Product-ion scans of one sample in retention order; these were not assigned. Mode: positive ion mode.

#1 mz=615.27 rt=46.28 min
607.013:6 | 598.274:100 | 597.567:50 | 596.284:8 | 559.461:12 | 557.581:3 | 503.553:3 | 502.534:6 | 342.005:8 | 341.234:5 | 339.925:7 | 327.363:2 | 241.280:5 | 239.260:24

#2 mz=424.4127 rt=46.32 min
407.341:78 | 406.351:100 | 396.362:15 | 388.356:9 | 382.440:10 | 379.408:8 | 378.378:7 | 369.230:20 | 368.333:10 | 364.445:8 | 326.297:49 | 284.327:10 | 270.331:11 | 154.066:19

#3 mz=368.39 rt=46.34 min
353.327:14 | 351.400:67 | 350.343:100 | 340.325:34 | 333.383:17 | 332.412:16 | 312.249:23 | 311.185:7 | 310.359:8 | 309.367:8 | 308.311:8 | 284.298:14 | 270.283:12 | 199.838:9

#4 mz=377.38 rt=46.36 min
359.366:100 | 319.347:7 | 233.189:9 | 209.209:6 | 191.183:34 | 177.176:10 | 167.175:34 | 149.088:8 | 121.150:7 | 111.115:7 | 109.097:14 | 97.101:12 | 95.075:7 | 85.110:7

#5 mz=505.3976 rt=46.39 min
488.388:10 | 487.512:100 | 469.505:5 | 459.741:7 | 459.007:4 | 449.458:7 | 448.699:5 | 445.514:10 | 417.680:4 | 369.174:7 | 251.141:4 | 248.255:4 | 140.087:6 | 137.142:4

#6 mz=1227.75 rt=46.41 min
1227.765:70 | 1211.044:38 | 1209.736:35 | 1085.829:37 | 1076.757:26 | 1024.747:100 | 999.796:37 | 984.993:24 | 971.729:54 | 862.616:51 | 536.521:28 | 518.516:21 | 310.269:24 | 309.366:26

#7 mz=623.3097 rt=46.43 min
615.083:4 | 606.181:100 | 604.679:7 | 568.203:2 | 567.328:61 | 563.654:3 | 511.379:6 | 371.066:2 | 322.034:25 | 267.241:42 | 249.308:2

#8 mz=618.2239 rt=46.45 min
601.542:23 | 600.569:100 | 599.577:95 | 583.046:21 | 581.568:14 | 573.492:21 | 561.416:20 | 560.497:10 | 533.466:8 | 506.480:18 | 447.222:11 | 364.400:7 | 361.360:19 | 308.366:14

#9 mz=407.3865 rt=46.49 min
407.387:46 | 389.377:28 | 165.163:28 | 155.106:39 | 151.148:55 | 151.111:28 | 137.132:69 | 137.096:35 | 123.117:80 | 123.080:31 | 113.059:100 | 111.116:28 | 109.101:82 | 95.085:45

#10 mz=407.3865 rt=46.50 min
389.326:100 | 361.358:22 | 351.333:16 | 337.331:17 | 323.294:31 | 309.251:21 | 295.215:22 | 281.218:27 | 267.205:27 | 253.170:22 | 239.186:23 | 225.175:21 | 211.170:14 | 197.163:14

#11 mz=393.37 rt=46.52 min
375.361:62 | 207.174:26 | 183.138:84 | 179.179:36 | 165.163:34 | 165.127:26 | 151.148:57 | 137.132:100 | 123.117:95 | 113.059:26 | 111.116:45 | 109.101:94 | 97.101:46 | 95.085:65

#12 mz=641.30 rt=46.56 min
618.536:4 | 585.405:100 | 529.343:39 | 517.467:4 | 516.474:5 | 492.573:5 | 399.790:4 | 340.005:4 | 328.358:8 | 314.340:5 | 303.800:4 | 227.200:9 | 109.100:5 | 95.085:4

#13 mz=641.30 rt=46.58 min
624.366:18 | 623.630:32 | 622.539:3 | 585.484:100 | 583.557:3 | 581.558:3 | 567.482:2 | 565.557:3 | 529.547:9 | 517.374:3 | 355.326:3 | 341.317:5 | 339.925:5 | 267.300:7

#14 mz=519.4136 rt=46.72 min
501.540:100 | 483.511:7 | 474.556:2 | 473.569:3 | 463.334:26 | 459.538:2 | 377.459:4 | 363.322:2 | 335.378:2 | 309.212:2 | 293.336:2 | 265.174:2 | 193.189:5 | 109.108:4

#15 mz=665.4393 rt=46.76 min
647.420:49 | 609.369:10 | 607.389:16 | 591.357:41 | 553.295:23 | 551.329:26 | 541.476:100 | 540.474:32 | 535.296:22 | 497.237:16 | 495.263:15 | 479.233:8 | 347.257:8 | 146.981:16

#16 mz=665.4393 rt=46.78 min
648.591:3 | 647.468:100 | 609.394:46 | 608.606:5 | 607.472:5 | 591.443:10 | 553.194:3 | 541.592:14 | 540.529:2

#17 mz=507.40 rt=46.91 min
490.470:7 | 489.490:100 | 488.590:4 | 475.459:4 | 471.462:7 | 462.369:26 | 461.429:14 | 460.470:4 | 451.292:11 | 449.428:3 | 448.317:2 | 447.431:4 | 329.317:2 | 123.092:2

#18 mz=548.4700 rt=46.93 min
531.449:46 | 530.469:100 | 516.513:4 | 512.572:11 | 493.230:70 | 490.578:5 | 488.473:4 | 473.448:8 | 457.463:10 | 313.346:6 | 308.335:5 | 300.342:6 | 210.140:10 | 205.220:5

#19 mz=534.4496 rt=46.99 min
517.568:24 | 516.485:100 | 515.875:12 | 502.457:7 | 499.470:6 | 498.456:9 | 492.515:7 | 479.366:9 | 476.364:13 | 474.460:8 | 447.325:10 | 422.194:6 | 418.439:5 | 404.398:8

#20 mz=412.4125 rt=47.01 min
395.398:49 | 394.461:68 | 377.406:100 | 367.426:3 | 366.420:9 | 359.428:9 | 326.404:4 | 301.163:4 | 191.213:4 | 167.166:12 | 123.143:11

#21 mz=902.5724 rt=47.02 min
255.232:6 | 228.203:21 | 227.200:100 | 199.169:5 | 184.073:4 | 177.112:2 | 133.086:8

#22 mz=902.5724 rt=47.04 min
893.633:8 | 886.447:6 | 885.645:7 | 884.750:36 | 872.363:46 | 854.921:11 | 843.209:10 | 717.605:28 | 470.369:10 | 455.304:13 | 255.259:10 | 228.179:28 | 227.188:100 | 199.148:12

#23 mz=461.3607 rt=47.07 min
443.443:11 | 321.116:86 | 307.130:91 | 303.127:79 | 289.082:100 | 191.160:7 | 167.011:12 | 155.102:57 | 149.008:13 | 141.099:97 | 120.913:5 | 99.073:54 | 85.097:56 | 83.093:20

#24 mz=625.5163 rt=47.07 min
625.517:52 | 339.288:100 | 265.252:18 | 203.179:23 | 135.116:20 | 133.101:24 | 121.101:26 | 119.085:30 | 109.101:28 | 105.069:19 | 97.101:19 | 95.085:49 | 93.069:20 | 91.054:33

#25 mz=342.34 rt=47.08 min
282.315:100

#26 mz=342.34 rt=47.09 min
282.329:100

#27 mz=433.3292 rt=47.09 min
415.392:4 | 167.069:5 | 151.148:3 | 149.132:4 | 149.059:10 | 149.023:100 | 137.132:5 | 123.116:9 | 121.101:4 | 111.116:4 | 109.101:9 | 98.984:6 | 97.101:5 | 95.085:7

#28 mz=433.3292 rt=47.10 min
416.271:7 | 415.403:44 | 414.408:5 | 397.377:5 | 375.358:8 | 307.190:29 | 293.135:26 | 289.071:98 | 275.085:100 | 149.058:40 | 141.128:71 | 127.100:54 | 99.114:16 | 85.089:38

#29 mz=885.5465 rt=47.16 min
798.520:8 | 625.518:100 | 614.451:5 | 603.532:13 | 463.989:5 | 343.263:10 | 339.289:26 | 332.154:6 | 296.681:6 | 296.277:6 | 287.238:9 | 283.019:86 | 269.227:15 | 184.072:19

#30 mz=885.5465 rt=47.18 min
867.754:5 | 626.200:3 | 625.589:100 | 603.511:2 | 343.317:3 | 339.284:5 | 283.045:3 | 269.272:3

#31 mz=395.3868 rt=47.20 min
377.374:34 | 191.179:23 | 167.142:26 | 151.148:33 | 149.132:63 | 137.132:42 | 135.117:23 | 125.096:41 | 123.117:81 | 121.100:32 | 111.116:51 | 109.101:100 | 97.101:68 | 95.085:59

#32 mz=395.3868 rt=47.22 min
395.381:29 | 378.402:9 | 377.371:100 | 367.374:5 | 353.370:5 | 339.266:11 | 337.391:8 | 311.311:5 | 191.230:7 | 167.142:11 | 149.102:6 | 143.141:7 | 123.118:10 | 111.112:7

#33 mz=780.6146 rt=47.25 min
283.263:4 | 255.231:100 | 227.200:95 | 199.169:4 | 185.076:3 | 184.073:59 | 124.999:4

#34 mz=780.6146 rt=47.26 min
763.586:7 | 762.769:4 | 639.485:3 | 387.301:3 | 359.201:3 | 311.381:2 | 283.254:6 | 255.831:3 | 255.171:100 | 227.163:77 | 199.135:3 | 185.092:2 | 184.064:25

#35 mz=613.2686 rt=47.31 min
596.191:100 | 594.723:5 | 339.991:17 | 239.220:33

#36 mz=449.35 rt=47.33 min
431.425:56 | 391.428:14 | 309.204:33 | 308.173:25 | 291.151:100 | 290.202:94 | 289.162:40 | 149.008:11 | 143.161:17 | 142.146:71 | 141.113:90 | 100.090:12 | 99.107:28 | 85.086:34

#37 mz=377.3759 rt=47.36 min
377.379:100 | 359.368:7 | 191.179:12 | 167.143:20 | 149.132:12 | 137.132:13 | 125.096:11 | 123.116:27 | 121.101:11 | 111.116:11 | 109.101:23 | 97.101:12 | 97.064:7 | 95.085:12

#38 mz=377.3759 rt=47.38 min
359.399:100 | 319.368:10 | 205.249:7 | 191.173:30 | 177.144:8 | 167.147:39 | 151.078:6 | 149.141:9 | 137.130:7 | 125.105:11 | 123.113:17 | 121.100:6 | 109.084:12 | 97.103:11

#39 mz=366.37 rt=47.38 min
366.373:100 | 349.346:24 | 331.335:17 | 240.232:3 | 149.132:4 | 142.122:3 | 135.117:4 | 128.107:4 | 123.117:3 | 114.091:4 | 111.116:5 | 109.101:3 | 97.101:7 | 95.085:4

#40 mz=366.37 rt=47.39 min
349.351:100 | 331.347:45 | 324.321:3 | 296.249:6 | 282.266:6 | 268.246:7 | 254.260:8 | 240.244:6 | 226.170:5 | 212.269:5 | 198.238:4 | 184.186:3 | 170.134:3 | 111.097:3

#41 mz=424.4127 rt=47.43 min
407.390:99 | 406.364:100 | 388.383:11 | 378.341:6 | 369.150:46 | 368.236:14 | 365.444:15 | 349.341:4 | 341.331:4 | 340.281:9 | 326.370:4 | 312.358:6 | 284.298:9 | 125.121:6

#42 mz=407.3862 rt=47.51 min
407.387:38 | 165.163:26 | 155.106:37 | 151.148:56 | 151.111:27 | 141.091:26 | 137.132:60 | 137.096:37 | 123.116:74 | 123.080:28 | 113.059:100 | 109.101:72 | 97.101:28 | 95.085:46

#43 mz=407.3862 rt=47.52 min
389.420:100 | 361.416:20 | 351.343:15 | 337.339:18 | 323.323:31 | 309.325:22 | 295.257:22 | 281.230:30 | 267.250:26 | 253.234:23 | 239.205:20 | 225.193:24 | 211.172:16 | 197.159:13

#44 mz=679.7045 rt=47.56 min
423.321:5 | 340.356:82 | 186.077:4 | 185.076:19 | 184.073:100 | 140.143:3

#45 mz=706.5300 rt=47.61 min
706.526:3 | 186.077:11 | 185.076:25 | 184.073:100

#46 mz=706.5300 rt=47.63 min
688.750:3 | 186.038:11 | 185.049:27 | 184.056:100

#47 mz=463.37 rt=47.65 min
445.436:100 | 407.339:20 | 351.201:46 | 323.275:23 | 308.211:22 | 305.236:34 | 304.231:24 | 291.189:31 | 290.196:28 | 155.116:24 | 142.132:29 | 141.122:33 | 99.114:23 | 85.088:22

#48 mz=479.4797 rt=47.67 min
462.361:98 | 461.490:100 | 443.416:36 | 423.233:31 | 193.191:45 | 179.146:22 | 165.127:30 | 151.113:60 | 139.115:23 | 137.118:27 | 125.103:41 | 123.106:39 | 111.093:36 | 109.082:39

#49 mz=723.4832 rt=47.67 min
664.464:44 | 647.422:3 | 540.473:100 | 309.277:6 | 275.344:2 | 198.140:2 | 186.078:6 | 185.076:14 | 184.073:63 | 164.214:3 | 146.981:10 | 133.085:3 | 109.101:2 | 101.058:2

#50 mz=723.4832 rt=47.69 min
706.624:13 | 705.598:9 | 665.507:5 | 664.503:100 | 647.625:4 | 625.581:3 | 540.530:5 | 538.470:4 | 365.320:3 | 364.301:2 | 362.267:2 | 309.326:3 | 185.027:3 | 184.137:5

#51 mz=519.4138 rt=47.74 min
502.356:7 | 501.528:100 | 475.495:4 | 474.525:4 | 473.571:3 | 463.303:33 | 461.563:4 | 419.354:3 | 407.294:4 | 391.277:3 | 363.328:3 | 165.153:4 | 151.150:5 | 123.155:3

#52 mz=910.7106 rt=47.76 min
902.239:6 | 893.936:14 | 893.082:10 | 880.610:24 | 875.772:6 | 651.629:82 | 650.610:100 | 649.617:19 | 629.627:7 | 628.671:9 | 311.336:29 | 284.190:8 | 283.123:68 | 255.190:25

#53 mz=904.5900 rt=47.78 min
889.758:20 | 887.787:67 | 886.780:100 | 792.979:21 | 719.764:28 | 644.793:30 | 627.760:24 | 551.398:87 | 495.337:19 | 439.363:18 | 354.301:20 | 287.085:19 | 283.329:27 | 227.218:51

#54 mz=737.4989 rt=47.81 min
309.276:2 | 284.265:4 | 283.263:6 | 256.235:50 | 255.231:91 | 228.203:43 | 227.200:100 | 200.173:2 | 199.169:7 | 185.076:4 | 184.073:25

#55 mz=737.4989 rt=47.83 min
720.636:6 | 719.686:8 | 719.028:3 | 679.530:3 | 661.525:2 | 596.536:16 | 552.610:15 | 475.362:3 | 284.310:4 | 256.249:28 | 255.250:100 | 228.224:20 | 227.165:93 | 184.076:9

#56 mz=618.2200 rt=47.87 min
601.635:13 | 600.648:100 | 599.623:75 | 582.801:9 | 581.528:7 | 562.494:11 | 561.763:9 | 560.651:12 | 559.718:10 | 558.718:7 | 449.451:7 | 341.388:8 | 255.288:7 | 240.282:8

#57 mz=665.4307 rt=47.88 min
665.432:12 | 647.421:100 | 591.358:73 | 553.301:18 | 535.295:63 | 497.237:32 | 495.263:15 | 479.233:54 | 439.202:13 | 423.169:16 | 419.401:15 | 207.137:15 | 184.073:34 | 149.059:23

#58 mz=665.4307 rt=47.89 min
648.580:2 | 647.500:100 | 609.418:43 | 608.217:2 | 591.519:11 | 553.434:3

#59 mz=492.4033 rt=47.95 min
475.472:2 | 474.477:11 | 447.322:100 | 437.195:5

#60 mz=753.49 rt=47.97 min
694.448:50 | 693.445:21 | 570.456:94 | 569.452:40 | 548.474:33 | 547.471:16 | 501.238:5 | 390.306:5 | 340.319:8 | 309.278:31 | 185.077:10 | 184.073:100 | 146.981:91 | 109.102:5

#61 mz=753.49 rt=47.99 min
736.479:13 | 735.654:12 | 706.582:4 | 695.550:14 | 694.469:100 | 693.462:56 | 682.607:6 | 612.603:7 | 570.476:16 | 569.481:9 | 392.407:5 | 364.215:5 | 361.297:6 | 184.052:6

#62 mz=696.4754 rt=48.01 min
679.386:100 | 648.391:28 | 640.393:17 | 639.703:3 | 622.453:2 | 584.317:3

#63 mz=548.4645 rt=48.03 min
531.464:59 | 530.471:100 | 512.562:15 | 502.511:7 | 493.223:58 | 490.554:9 | 488.568:6 | 457.490:19 | 377.395:7 | 253.266:6 | 225.195:10 | 211.222:11 | 210.183:15 | 205.192:6

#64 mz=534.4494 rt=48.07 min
526.284:6 | 517.481:37 | 516.465:100 | 499.406:7 | 498.486:10 | 490.322:6 | 479.349:59 | 478.423:9 | 476.478:13 | 474.506:8 | 447.490:6 | 423.170:8 | 328.375:14 | 227.255:8

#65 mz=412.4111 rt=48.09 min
395.408:52 | 394.452:100 | 377.412:60 | 376.400:3 | 367.447:3 | 359.436:10 | 301.241:6 | 268.339:2 | 167.183:11 | 149.095:2 | 123.143:8 | 90.098:4

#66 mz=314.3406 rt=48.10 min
297.312:100 | 283.283:55

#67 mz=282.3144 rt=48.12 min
266.100:3 | 265.236:100 | 264.228:28 | 247.240:58 | 246.258:4 | 208.119:5 | 207.164:7 | 182.016:3 | 177.175:6 | 165.165:4 | 156.144:7 | 155.129:4 | 153.112:3 | 151.140:4

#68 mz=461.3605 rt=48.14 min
321.213:22 | 307.188:32 | 303.125:71 | 289.122:100 | 167.035:3 | 155.127:53 | 149.008:7 | 141.114:70 | 113.099:7 | 99.108:39 | 83.117:6

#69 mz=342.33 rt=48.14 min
282.315:100

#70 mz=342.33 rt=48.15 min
314.196:100 | 306.234:69 | 283.327:66

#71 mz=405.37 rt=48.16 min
387.369:20 | 349.334:3 | 294.251:7 | 293.225:100 | 247.120:2

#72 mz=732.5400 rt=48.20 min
715.578:14 | 714.796:4 | 255.195:11 | 227.204:10 | 186.058:11 | 185.058:26 | 184.030:100

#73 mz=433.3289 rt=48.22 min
416.308:6 | 415.399:54 | 377.458:5 | 373.390:5 | 307.184:31 | 293.155:34 | 289.116:100 | 275.057:96 | 149.070:31 | 141.118:58 | 127.078:70 | 123.162:5 | 99.135:18 | 85.084:42

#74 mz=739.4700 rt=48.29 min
523.493:6 | 505.675:5 | 309.276:11 | 281.248:11 | 269.739:6 | 257.238:10 | 256.234:26 | 255.231:31 | 229.205:10 | 228.203:29 | 227.200:31 | 185.076:15 | 184.073:100 | 155.010:7

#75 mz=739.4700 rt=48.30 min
722.584:37 | 721.590:100 | 683.482:37 | 680.556:46 | 679.523:36 | 598.675:47 | 375.380:37 | 309.315:32 | 257.185:28 | 256.308:62 | 255.296:42 | 228.214:54 | 227.217:59 | 184.103:79

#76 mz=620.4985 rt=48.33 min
620.500:64 | 184.073:22 | 124.999:4 | 104.107:100

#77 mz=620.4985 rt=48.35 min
603.377:57 | 602.548:100 | 601.589:11 | 585.503:15 | 575.509:9 | 565.334:40 | 564.333:63 | 562.413:9 | 561.625:6 | 560.634:10 | 543.349:10 | 508.248:7 | 442.266:8 | 184.039:10

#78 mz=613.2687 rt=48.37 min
596.178:100 | 594.898:6 | 340.017:16 | 239.214:35

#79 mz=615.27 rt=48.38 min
607.333:3 | 598.180:100 | 597.043:10 | 342.157:11 | 340.111:4 | 240.283:5 | 239.289:20

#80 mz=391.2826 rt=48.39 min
373.350:14 | 335.241:5 | 279.097:93 | 261.110:15 | 260.272:3 | 167.022:21 | 148.997:100 | 113.088:35 | 71.069:14

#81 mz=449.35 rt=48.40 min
431.363:89 | 413.425:10 | 391.363:23 | 309.218:31 | 308.142:22 | 291.153:99 | 290.150:100 | 289.122:41 | 148.968:11 | 143.110:18 | 142.131:69 | 141.090:84 | 99.080:28 | 86.100:16

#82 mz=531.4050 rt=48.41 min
513.386:62 | 475.245:4 | 363.293:2 | 345.199:100 | 291.212:33 | 273.143:44 | 185.194:3 | 111.073:10

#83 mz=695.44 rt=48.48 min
695.442:40 | 647.420:8 | 639.379:100 | 591.358:10 | 583.317:77 | 527.254:33 | 475.295:12 | 471.192:10 | 419.233:41 | 363.171:51 | 221.153:32 | 186.077:10 | 185.077:15 | 184.073:39

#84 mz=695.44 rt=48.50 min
677.434:6 | 647.445:59 | 639.421:100 | 621.363:5 | 583.374:10 | 565.393:2 | 475.262:12 | 419.226:11 | 363.146:3

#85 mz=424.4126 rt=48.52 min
407.365:66 | 406.420:100 | 396.486:14 | 392.468:4 | 388.435:7 | 382.438:7 | 379.434:11 | 378.349:3 | 369.208:12 | 366.337:15 | 365.324:21 | 364.434:3 | 352.434:4 | 270.242:7

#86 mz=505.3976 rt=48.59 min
497.545:5 | 488.555:10 | 487.531:100 | 469.663:10 | 460.651:5 | 459.511:5 | 449.363:42 | 448.503:5 | 431.480:5 | 417.429:5 | 375.332:6 | 365.198:5 | 285.148:5 | 149.167:5

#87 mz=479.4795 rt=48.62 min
461.457:99 | 443.476:74 | 207.186:25 | 193.129:84 | 179.178:44 | 165.123:48 | 153.152:24 | 151.140:100 | 139.130:36 | 137.122:53 | 125.098:73 | 123.107:72 | 111.101:49 | 109.085:76

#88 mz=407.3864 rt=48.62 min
407.383:65 | 165.163:36 | 155.106:48 | 151.148:63 | 151.111:31 | 137.132:86 | 137.096:40 | 127.075:37 | 123.116:99 | 123.080:32 | 113.059:98 | 109.101:100 | 97.101:32 | 95.085:63

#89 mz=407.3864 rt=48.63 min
389.357:100 | 361.364:18 | 351.300:16 | 337.287:16 | 323.254:31 | 309.254:23 | 295.181:23 | 281.231:25 | 267.197:27 | 253.185:21 | 239.165:19 | 225.135:20 | 211.146:15 | 197.155:12

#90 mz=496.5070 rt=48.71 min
479.409:100 | 478.436:25 | 464.401:2 | 461.475:3 | 451.353:3 | 441.200:4 | 440.252:10 | 439.279:4 | 433.338:2 | 422.442:2 | 339.117:2 | 123.068:2

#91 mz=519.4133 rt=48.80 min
502.486:8 | 501.461:100 | 483.518:10 | 477.346:4 | 463.311:12 | 461.260:3 | 459.494:4 | 393.437:5 | 379.437:3 | 377.464:4 | 293.172:3 | 193.174:3 | 165.131:3 | 123.115:3

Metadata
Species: Homo sapiens
Mass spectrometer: LTQ Orbitrap Velos
Preparation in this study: MPLEx chloroform/methanol extraction, lipid (organic) phase analysed by LC-MS/MS on LTQ Orbitrap Velos, HSS T3 column, positive mode.
Sample: method: lipidomics, positive mode, HSS T3 column, LTQ Orbitrap Velos; material: primary human microvascular endothelial cells; extract: MPLEx chloroform phase (lipids); treatment: mock infection; time: 12 h
Study: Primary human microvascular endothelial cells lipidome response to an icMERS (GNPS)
